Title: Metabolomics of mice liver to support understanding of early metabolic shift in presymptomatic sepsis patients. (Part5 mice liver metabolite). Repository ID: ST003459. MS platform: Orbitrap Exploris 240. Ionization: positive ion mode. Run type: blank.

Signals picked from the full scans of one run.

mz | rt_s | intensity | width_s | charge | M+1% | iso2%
557.348 | 887 | 8.8e4 | 11 | - | - | -
595.371 | 887 | 6.1e4 | 6 | - | - | -
656.401 | 887 | 5.2e4 | 7 | - | - | -
394.352 | 888 | 6.6e4 | 32 | - | - | -
439.379 | 888 | 6.4e4 | 9 | - | - | -
144.102 | 888 | 6.2e4 | 14 | - | - | -
172.170 | 888 | 5.6e4 | 8 | - | - | -
719.703 | 888 | 6.9e4 | 7 | - | - | -
446.802 | 888 | 6.3e4 | 21 | - | - | -
309.937 | 888 | 5.8e4 | 9 | - | - | -
355.287 | 888 | 5.7e4 | 8 | - | - | -
221.154 | 888 | 5.1e4 | 14 | - | - | -
129.048 | 889 | 7.3e4 | 5 | - | - | -
89.964 | 889 | 7.2e4 | 10 | - | - | -
556.442 | 889 | 6.4e4 | 7 | - | - | -
152.969 | 889 | 5.9e4 | 6 | - | - | -
216.085 | 889 | 5.3e4 | 7 | - | - | -
148.097 | 889 | 6.1e4 | 3 | - | - | -
469.295 | 890 | 8.3e4 | 20 | - | - | -
206.988 | 890 | 6.4e4 | 11 | - | - | -
129.091 | 890 | 4.8e4 | 3 | - | - | -
412.378 | 891 | 2.5e5 | 8 | 1 | 31 | -
177.956 | 891 | 8.1e4 | 41 | - | - | -
380.337 | 891 | 7.3e4 | 39 | - | - | -
288.290 | 891 | 7.0e4 | 4 | - | - | -
121.954 | 891 | 6.8e4 | 5 | - | - | -
168.102 | 891 | 6.0e4 | 20 | - | - | -
786.602 | 891 | 6.5e4 | 5 | - | - | -
241.180 | 891 | 5.5e4 | 8 | - | - | -
806.568 | 891 | 5.1e4 | 9 | - | - | -
233.175 | 892 | 7.0e4 | 30 | - | - | -
601.374 | 892 | 6.3e4 | 5 | - | - | -
185.154 | 892 | 6.2e4 | 8 | - | - | -
267.268 | 892 | 5.3e4 | 5 | - | - | -
305.245 | 893 | 7.5e4 | 6 | - | - | -
253.946 | 893 | 6.6e4 | 6 | - | - | -
315.253 | 893 | 5.9e4 | 5 | - | - | -
445.288 | 893 | 5.8e4 | 5 | - | - | -
184.133 | 893 | 6.8e4 | 7 | - | - | -
184.144 | 893 | 5.7e4 | 7 | - | - | -
284.267 | 893 | 5.6e4 | 4 | - | - | -
237.221 | 893 | 5.3e4 | 3 | - | - | -
163.075 | 894 | 6.7e4 | 21 | - | - | -
242.211 | 894 | 6.7e4 | 7 | - | - | -
313.178 | 895 | 7.1e4 | 8 | - | - | -
587.868 | 895 | 6.6e4 | 13 | - | - | -
73.969 | 895 | 5.6e4 | 5 | - | - | -
369.240 | 895 | 5.4e4 | 4 | - | - | -
628.195 | 895 | 2.7e5 | 8 | - | - | -
85.101 | 895 | 5.7e4 | 3 | - | - | -
75.100 | 895 | 5.1e4 | 5 | - | - | -
